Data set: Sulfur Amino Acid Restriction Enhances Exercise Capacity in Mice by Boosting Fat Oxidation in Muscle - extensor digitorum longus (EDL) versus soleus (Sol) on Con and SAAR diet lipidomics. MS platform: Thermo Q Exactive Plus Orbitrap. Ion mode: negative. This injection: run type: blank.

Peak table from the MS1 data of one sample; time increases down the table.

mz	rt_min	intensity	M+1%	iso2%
255.103	16.60	4.5e4	-	-
277.145	16.60	3.5e4	-	-
789.631	16.60	3.4e4	-	-
211.098	16.60	3.2e4	-	-
341.161	16.60	2.9e4	-	-
756.561	16.60	2.4e4	-	-
591.577	16.62	3.9e4	-	-
270.216	16.62	3.2e4	-	-
686.569	16.62	3.1e4	-	-
455.166	16.62	3.0e4	-	-
736.220	16.62	2.9e4	-	-
295.155	16.62	2.8e4	-	-
297.135	16.62	2.7e4	-	-
259.155	16.65	3.2e4	-	-
826.636	16.65	2.9e4	-	-
243.087	16.65	2.7e4	-	-
641.537	16.65	2.6e4	-	-
283.416	16.67	4.4e4	-	-
760.298	16.67	3.9e4	-	-
239.092	16.67	2.9e4	-	-
302.928	16.67	2.7e4	-	-
269.139	16.67	2.6e4	-	-
239.202	16.67	2.4e4	-	-
283.118	16.70	3.7e4	-	-
468.282	16.70	3.5e4	-	-
239.060	16.70	3.1e4	-	-
548.016	16.70	2.8e4	-	-
982.773	16.70	2.8e4	-	-
255.364	16.72	4.0e4	-	-
662.970	16.72	3.6e4	-	-
490.302	16.72	3.3e4	-	-
234.158	16.74	3.3e4	-	-
243.899	16.74	3.1e4	-	-
271.835	16.77	3.1e4	-	-
768.672	16.79	4.9e4	-	-
553.911	16.79	3.5e4	-	-
305.023	16.79	2.9e4	-	-
219.892	16.81	3.0e4	-	-
508.518	16.81	3.0e4	-	-
221.889	16.81	3.0e4	-	-
